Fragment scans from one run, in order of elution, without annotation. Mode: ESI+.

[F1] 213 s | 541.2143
<peak_mz>208.0776 209.0827 210.0935 211.0970 253.1001 254.1024 271.1111 293.0928</peak_mz>
<rel>7 2 44 7 100 17 6 5</rel>

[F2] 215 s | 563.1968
<peak_mz>209.0806 210.0918 229.0893 253.1026 265.1499 267.1228 293.0933 294.0949 295.1200 295.1524 296.1215 297.1388 309.1384 323.1500 327.0689 446.1977 453.2063</peak_mz>
<rel>3 7 2 9 2 3 100 11 10 6 2 3 2 3 2 2 3</rel>

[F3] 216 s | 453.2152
<peak_mz>393.2144 394.2176 451.2204 453.2161</peak_mz>
<rel>28 6 100 22</rel>

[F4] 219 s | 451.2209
<peak_mz>111.0458 130.9969 139.0089 152.0750 165.0558 193.0861 195.1161 205.0382 210.0887 223.0972 228.0878 235.1364 239.0892 253.1004 253.1447 265.1099 267.1255 267.1592 270.1276 288.0523 391.1989 393.2166 394.2210 448.2313 449.2406 451.2201</peak_mz>
<rel>3 3 4 3 4 6 7 3 4 5 3 3 4 4 4 4 15 7 8 3 8 30 4 3 9 100</rel>

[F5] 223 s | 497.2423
<peak_mz>437.2411 438.2459 495.2477 497.2435</peak_mz>
<rel>20 4 100 22</rel>

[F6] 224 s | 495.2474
<peak_mz>136.0763 137.0579 139.0079 151.0405 156.0816 195.1108 223.1010 251.1270 253.1425 254.1183 265.1025 267.1210 272.1218 295.1189 299.1521 353.1654 354.1791 437.2412 438.2477 493.2625 493.3131 495.2477</peak_mz>
<rel>1 1 1 1 1 1 1 1 1 1 1 1 1 1 1 6 1 19 3 3 1 100</rel>

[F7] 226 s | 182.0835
<peak_mz>93.0461 110.0078 136.0784 137.0182 138.0215 139.0131 165.0140 166.0155 167.0094 180.0379</peak_mz>
<rel>4 3 6 67 6 4 100 13 7 10</rel>

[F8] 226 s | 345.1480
<peak_mz>84.0812 86.0980 93.0711 108.0808 111.0444 120.0819 121.0868 128.1078 135.0561 136.0767 149.0726 150.0932 151.1000 153.0137 163.0879 166.0883 168.1041 181.0078 185.0753 204.0658 207.0524 214.0558 231.0818 243.1165 252.1157 254.0954 257.1331 269.1194 284.1436 285.1442 345.1468</peak_mz>
<rel>3 5 9 4 2 56 6 2 49 42 2 100 30 2 6 44 41 15 6 6 2 12 3 2 6 3 2 13 35 2 9</rel>

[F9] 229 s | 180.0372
<peak_mz>91.0550 93.0456 110.0072 123.0807 137.0181 137.0860 138.0169 152.0729 165.0140 166.0150 167.0094 180.0375</peak_mz>
<rel>8 5 3 6 72 3 2 2 100 4 4 12</rel>

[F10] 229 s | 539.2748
<peak_mz>123.0432 128.0720 151.0785 181.0492 195.1096 197.0809 209.0809 213.1252 227.0628 267.0531 267.1269 271.1116 277.1110 283.1199 285.0659 295.1172 295.1566 309.1406 311.1459 324.1556 329.0778 481.2660 482.2750 483.2651 537.2979 539.2744</peak_mz>
<rel>1 1 1 1 1 1 1 1 1 1 1 1 1 1 1 2 1 1 1 1 1 13 2 1 1 100</rel>

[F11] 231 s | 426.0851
<peak_mz>123.0809 136.0769 138.0918 149.0726 150.0933 157.0175 161.0739 162.0388 165.0246 166.0900 179.0305 180.0493 192.0838 194.1019 196.1168 198.0607 209.0816 211.0352 253.1130 267.1217 274.1133 276.0663 278.0221 280.1107 281.1110 293.1476 294.1293 295.1343 296.0844 301.1311 328.1165 329.1212 330.1138 346.1216 423.2486 424.2900</peak_mz>
<rel>10 9 8 19 15 12 46 7 11 11 57 23 25 8 7 19 13 7 7 19 8 10 7 24 7 12 23 36 7 7 100 36 8 11 8 12</rel>

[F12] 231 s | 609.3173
<peak_mz>89.0607 133.0877 137.0588 157.0216 169.0459 175.0977 177.1128 178.1208 195.1866 209.0816 217.1040 221.1404 223.1571 223.1814 237.1084 249.1141 251.1798 279.1223 293.1462 295.1584 305.1740 307.1553 309.1358 311.1490 335.1481 337.1252 339.1542 341.1886 365.1498 397.2475 503.3036 547.3291 548.3501 571.3006 607.4412 609.3179</peak_mz>
<rel>10 33 4 2 2 2 10 3 2 3 2 4 2 5 3 3 5 2 2 3 2 2 2 2 4 2 3 2 3 2 2 2 3 2 2 100</rel>

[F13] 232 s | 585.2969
<peak_mz>525.2957 583.3011 585.2982</peak_mz>
<rel>8 100 32</rel>

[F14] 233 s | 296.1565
<peak_mz>97.0672 99.0455 100.9933 111.0426 119.0630 119.0831 120.0496 123.0827 123.1171 135.0854 139.0079 145.0230 149.0980 162.0678 163.0334 164.1096 181.0424 185.0803 189.0474 190.0484 193.0686 202.1130 205.0932 207.0598 207.1122 208.0719 232.1764 233.0698 237.1124 251.0819 252.0914 255.0745 277.0970 283.1004 294.1483 294.2050</peak_mz>
<rel>78 44 41 46 47 49 32 91 48 34 32 40 37 46 82 32 34 35 57 35 43 45 50 64 31 53 33 91 91 46 32 31 77 100 46 36</rel>

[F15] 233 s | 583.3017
<peak_mz>89.0602 169.0861 180.0847 181.0860 209.0819 210.0953 253.1031 254.0835 267.1236 293.0945 293.1393 295.1200 311.1545 313.1652 323.1502 329.1591 341.1620 525.2971 526.2986 527.3004 583.3018</peak_mz>
<rel>1 1 1 1 1 1 1 1 1 1 1 1 1 1 1 1 1 11 4 1 100</rel>

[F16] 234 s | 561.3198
<peak_mz>87.0432 89.0607 103.0405 104.0439 133.0874 177.1144 180.0806 210.0932 236.0745 253.0985 254.0854 271.1150 293.0941 293.1417 294.0983 295.1255</peak_mz>
<rel>3 9 4 2 27 7 2 6 7 5 5 4 100 5 17 3</rel>

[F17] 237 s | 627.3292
<peak_mz>123.0442 164.0738 209.0811 223.0989 265.1088 267.1623 283.1597 295.1589 303.1767 309.1338 319.1690 341.1641 357.1547 381.2018 385.1969 569.3212 570.3258 571.3316 624.0424 625.0449 625.3485 627.3285</peak_mz>
<rel>1 1 1 1 1 1 1 1 1 1 1 1 1 1 1 5 1 1 2 1 1 100</rel>

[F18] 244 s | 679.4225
<peak_mz>87.0455 89.0609 90.0653 107.0725 113.0633 121.0654 133.0882 134.0915 175.0997 177.1138 178.1177 179.1195 180.1078 194.0998 195.1037 209.0825 221.1404 237.1060 238.1117 251.0971 255.1176 265.1676 267.1277 277.0981 303.1743 304.1740 309.1975 423.1699 423.2034 425.1845 425.2252 427.2002 427.2850 428.2003 429.1802 429.2156</peak_mz>
<rel>5 69 4 5 4 4 100 8 12 37 5 4 4 25 6 9 7 79 19 4 7 7 7 8 7 5 4 6 10 11 12 20 4 6 4 6</rel>

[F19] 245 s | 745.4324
<peak_mz>133.0880 237.1058 745.4324</peak_mz>
<rel>1 1 100</rel>

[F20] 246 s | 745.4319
<peak_mz>133.0892 237.1066 238.1133 745.4313</peak_mz>
<rel>1 2 1 100</rel>

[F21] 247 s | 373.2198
<peak_mz>89.0606 90.0635 107.0873 109.0651 111.0835 119.0876 121.1009 123.0835 124.0820 133.0881 135.1193 144.0781 145.1024 146.1103 147.1187 157.1017 159.1233 167.1110 175.1115 175.1518 177.1146 180.1042 188.1061 193.0704 194.1042 213.1687 215.1498 217.1107 232.1491 247.1723 287.1512 331.1740 347.1776 354.2639 355.2688 356.2684</peak_mz>
<rel>100 8 13 10 7 20 8 20 9 62 8 25 14 8 16 7 17 9 11 8 49 10 7 7 10 23 7 7 8 9 7 8 7 9 39 11</rel>

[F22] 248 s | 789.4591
<peak_mz>133.0882 789.4586</peak_mz>
<rel>1 100</rel>

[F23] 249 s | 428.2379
<peak_mz>89.0611 133.0879 134.0916 144.0797 145.0191 161.0676 163.0316 166.0925 174.0760 177.1151 189.0476 196.0893 207.0586 218.1026 221.1416 233.0740 240.1166 251.0847 262.1301 277.0998 284.1413 321.1290 365.1547 403.2167 403.7164 425.2299 425.7309 426.2329 426.7332 428.2379</peak_mz>
<rel>9 9 1 2 1 1 1 1 1 6 1 1 2 2 2 3 1 2 1 3 1 1 1 2 2 9 10 3 1 100</rel>

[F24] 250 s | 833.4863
<peak_mz>89.0609 133.0873 833.4863</peak_mz>
<rel>1 1 100</rel>

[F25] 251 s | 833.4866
<peak_mz>89.0620 133.0882 177.1125 833.4869</peak_mz>
<rel>1 1 1 100</rel>

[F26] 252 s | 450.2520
<peak_mz>87.0456 89.0612 124.0807 131.0706 133.0879 134.0917 144.0797 166.0930 177.1148 180.1043 189.0458 196.0898 207.0582 218.1026 221.1418 233.0740 240.1157 251.0849 262.1288 277.1010 287.1510 321.1303 331.1789 365.1548 391.1971 419.2341 425.2302 425.7314 447.2441 447.7447 448.2468 450.2516</peak_mz>
<rel>1 7 1 1 10 1 3 2 6 1 1 1 1 1 2 2 1 2 1 2 1 1 1 1 1 1 1 1 13 9 2 100</rel>

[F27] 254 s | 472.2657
<peak_mz>89.0611 133.0883 134.0919 144.0798 166.0926 177.1147 189.0472 196.0881 207.0583 218.1039 221.1421 233.0755 240.1172 251.0848 262.1317 277.1021 321.1276 435.2288 447.2437 447.7433 469.2569 469.7590 470.2593 470.7638 472.2657</peak_mz>
<rel>7 7 1 3 1 5 1 1 1 1 1 2 1 1 1 2 1 1 1 1 10 7 3 1 100</rel>

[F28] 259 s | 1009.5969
<peak_mz>89.0624 133.0888 134.0920 175.0992 177.1140 988.6108 1005.6431 1006.6499 1009.5966</peak_mz>
<rel>1 1 1 1 1 1 1 1 100</rel>

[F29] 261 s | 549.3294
<peak_mz>73.0293 80.0558 87.0458 89.0612 90.0643 102.0697 117.0933 124.0829 131.0723 133.0883 134.0918 144.0794 146.0968 155.1020 166.0927 175.0992 177.1155 178.1190 188.1061 199.0973 221.1428 265.1703 287.1518 331.1804 391.2006 419.2343 435.2289 479.2563 523.2820</peak_mz>
<rel>3 4 8 73 4 8 3 9 6 100 8 31 3 5 13 4 57 5 5 3 15 4 3 3 3 4 3 3 3</rel>

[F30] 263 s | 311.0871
<peak_mz>92.0511 108.0462 109.0493 127.0526 141.0559 154.0640 155.0713 156.0144 156.0798 157.0175 157.0826 173.0616 218.0273 230.0843 245.1082 311.0871</peak_mz>
<rel>17 37 2 4 4 10 7 36 100 2 7 8 9 4 11 16</rel>

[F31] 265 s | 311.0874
<peak_mz>92.0514 108.0465 109.0499 127.0531 141.0566 154.0645 155.0717 156.0144 156.0799 157.0171 157.0824 173.0617 218.0271 230.0849 245.1085 311.0876</peak_mz>
<rel>18 38 2 3 4 11 6 37 100 2 6 9 9 4 9 14</rel>

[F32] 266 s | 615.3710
<peak_mz>73.0299 80.0557 87.0457 89.0614 90.0647 102.0692 117.0934 124.0827 131.0723 133.0885 134.0918 144.0797 146.0967 155.1021 166.0933 175.0999 177.1159 178.1189 188.1073 221.1426 265.1694 309.1969 479.2570 567.3102 611.3376 612.3387 612.8391 613.3515</peak_mz>
<rel>3 3 7 64 3 7 3 9 7 100 8 30 3 6 17 4 57 5 7 15 4 2 2 3 3 6 2 5</rel>

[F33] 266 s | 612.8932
<peak_mz>73.0297 80.0559 87.0459 89.0614 90.0649 102.0695 103.0409 117.0931 122.0658 124.0830 131.0733 133.0885 134.0922 144.0796 146.0973 155.1020 166.0937 175.1004 177.1157 178.1186 188.1064 199.1288 221.1424 243.1261 265.1693 287.1520 375.2061 481.2737 567.3107 610.3729 611.3374</peak_mz>
<rel>2 5 8 63 3 10 3 3 2 10 5 100 8 27 4 8 13 4 50 4 6 3 14 2 3 3 2 2 3 4 12</rel>

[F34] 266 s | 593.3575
<peak_mz>89.0612 133.0886 144.0798 177.1163 343.1730 344.1764 345.1795 466.2438 467.2506 468.2549 591.3295</peak_mz>
<rel>8 12 3 6 100 22 3 9 8 2 16</rel>

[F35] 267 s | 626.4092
<peak_mz>73.0316 80.0582 87.0480 89.0638 90.0672 102.0722 111.0776 113.0650 117.0965 124.0865 131.0763 133.0922 134.0956 144.0840 146.1008 155.1067 166.0984 168.1151 175.1051 177.1207 178.1240 199.1349 221.1487 623.0627 623.3715 623.8748 624.3744</peak_mz>
<rel>9 12 13 75 3 26 4 2 4 24 6 100 6 5 9 12 3 2 4 37 4 2 6 2 8 4 2</rel>

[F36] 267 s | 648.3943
<peak_mz>73.0319 80.0582 87.0479 89.0638 90.0672 102.0724 111.0780 117.0966 124.0866 131.0763 133.0923 134.0955 144.0838 146.1008 155.1064 166.0983 168.1157 175.1049 177.1207 178.1239 188.1125 199.1353 221.1491 645.3854 645.8884 646.3875 648.3939</peak_mz>
<rel>2 3 4 24 1 9 2 2 9 2 43 3 3 4 6 2 1 2 18 2 1 1 3 5 4 2 100</rel>

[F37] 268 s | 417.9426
<peak_mz>58.0449 71.0514 73.0320 80.0583 87.0481 89.0640 90.0675 102.0724 111.0770 115.0814 117.0969 124.0861 131.0764 133.0922 134.0954 146.1004 152.0675 155.1065 166.0954 174.0798 175.1091 177.1204 189.0538 196.0950 218.1095 233.0822 277.1100 294.1524 295.1600</peak_mz>
<rel>3 3 36 13 16 100 7 24 2 4 2 13 3 73 4 5 4 2 2 4 3 20 2 4 2 5 3 8 18</rel>

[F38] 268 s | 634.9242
<peak_mz>73.0315 80.0583 87.0482 89.0638 90.0667 102.0722 103.0438 117.0970 124.0864 131.0765 133.0924 134.0961 144.0836 146.1008 155.1066 166.0978 175.1048 177.1207 178.1245 188.1123 199.1354 210.1266 221.1491 265.1777 283.1902 287.1611 309.2081 331.1880 479.2684 613.3713 633.3705</peak_mz>
<rel>2 4 9 57 3 10 4 4 10 7 100 6 25 5 8 14 4 50 3 5 3 2 15 3 3 3 2 2 3 2 13</rel>

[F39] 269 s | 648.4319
<peak_mz>73.0327 80.0594 87.0493 89.0650 90.0689 102.0736 111.0794 117.0980 124.0881 131.0784 133.0939 134.0975 144.0858 146.1023 155.1086 166.0999 168.1175 175.1071 177.1232 178.1267 199.1372 221.1521 645.3932 645.8958 646.3989</peak_mz>
<rel>8 10 13 69 4 25 3 5 25 6 100 7 6 11 14 2 2 5 41 3 3 7 8 5 2</rel>

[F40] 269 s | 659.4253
<peak_mz>73.0325 80.0588 87.0490 89.0650 90.0688 102.0735 117.0981 124.0878 131.0783 133.0940 134.0977 144.0856 146.1024 155.1085 166.1004 175.1075 177.1230 178.1263 188.1142 199.1383 210.1291 221.1518 265.1796 283.1928 287.1652 331.1941 481.2916 613.3804 655.8921 656.3910 657.4053</peak_mz>
<rel>2 3 9 55 3 7 3 7 6 100 6 32 4 8 20 4 52 5 8 3 3 16 4 3 2 2 3 2 3 5 7</rel>

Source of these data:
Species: Homo sapiens
Instrument: maXis
Extract: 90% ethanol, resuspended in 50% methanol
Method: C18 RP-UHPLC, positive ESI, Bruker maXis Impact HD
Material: feces (swab extract)
Title: feeding study
Repository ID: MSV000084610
